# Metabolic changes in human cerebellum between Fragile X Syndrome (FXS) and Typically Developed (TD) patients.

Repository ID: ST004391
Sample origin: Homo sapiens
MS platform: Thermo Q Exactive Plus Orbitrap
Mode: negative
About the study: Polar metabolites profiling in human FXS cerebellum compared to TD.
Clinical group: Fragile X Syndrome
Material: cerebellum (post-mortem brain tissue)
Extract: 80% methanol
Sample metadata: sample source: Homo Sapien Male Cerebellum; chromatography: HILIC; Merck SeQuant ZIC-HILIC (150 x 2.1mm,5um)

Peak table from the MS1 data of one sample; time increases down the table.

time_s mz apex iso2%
289 305.037 2.2e4 -
289 127.039 2.2e4 -
289 207.139 2.0e4 -
291 378.062 4.3e4 -
291 569.255 3.7e4 -
291 238.002 3.7e4 -
291 408.142 3.6e4 -
291 144.066 3.2e4 -
291 116.923 3.1e4 -
291 183.138 2.4e4 -
291 382.980 1.9e4 -
291 220.007 1.8e4 -
291 106.917 1.8e4 -
291 583.270 2.1e4 -
292 84.008 1.8e5 -
292 279.039 5.6e4 40
292 100.932 4.4e4 -
292 147.044 4.1e4 -
292 281.992 3.8e4 -
292 283.987 2.2e4 -
292 249.049 2.1e4 -
294 342.988 7.8e4 -
294 139.975 7.6e4 -
294 244.066 6.3e4 -
294 265.044 5.9e4 -
294 178.017 2.6e4 -
294 263.997 2.6e4 -
294 454.151 2.5e4 -
294 169.086 2.2e4 -
294 360.974 2.1e4 -
294 359.004 1.8e4 -
295 155.070 1.8e4 -
297 173.092 8.1e4 -
297 245.078 4.8e4 -
298 82.960 2.3e4 -
298 156.066 2.2e4 -
298 122.032 2.1e4 -
298 308.074 2.3e4 -
300 175.062 6.7e4 -
300 177.077 4.2e4 -
300 151.050 2.6e4 -
301 103.039 8.6e4 -
301 117.018 6.3e4 -
301 170.081 2.1e4 -
304 174.066 2.2e4 -
305 134.022 1.8e5 -
305 92.024 1.5e5 -
305 91.029 1.5e5 -
305 82.029 1.3e5 -
305 148.051 1.2e5 -
305 131.035 1.2e5 -
305 163.062 1.2e5 -
305 171.067 1.2e5 -
305 136.051 1.2e5 -
305 130.040 1.1e5 -
305 134.035 1.0e5 -
305 157.051 9.3e4 -
305 201.906 9.0e4 -
305 124.050 8.7e4 -
305 150.066 8.6e4 -
305 133.051 8.5e4 -
305 122.035 8.3e4 -
305 159.067 8.3e4 -
305 105.045 8.1e4 -
305 121.051 7.3e4 -
305 162.066 6.8e4 -
305 118.040 6.6e4 -
305 147.067 6.0e4 -
305 110.035 5.8e4 -
305 138.066 5.7e4 -
305 160.061 5.7e4 -
305 175.062 5.5e4 -
305 111.055 5.5e4 -
305 177.077 5.3e4 -
305 108.019 5.1e4 -
305 125.035 4.7e4 -
305 149.046 4.7e4 -
305 97.039 4.5e4 -
305 187.062 4.1e4 -
305 213.089 3.4e4 -
305 123.019 3.2e4 -
305 115.050 3.1e4 -
305 212.979 3.0e4 -
305 146.035 2.9e4 -
305 204.088 2.8e4 -
305 201.077 2.7e4 -
305 96.055 2.7e4 -
305 212.094 2.6e4 -
305 101.034 2.1e4 -
305 138.019 2.0e4 -
305 82.960 1.9e4 -
307 172.986 7.5e4 -
307 136.027 5.8e4 -
307 309.026 4.8e4 -
307 250.039 3.8e4 -
307 324.075 3.5e4 -
307 116.931 2.6e4 -
307 116.071 2.3e4 -
307 129.018 2.2e4 -
307 207.139 2.2e4 -
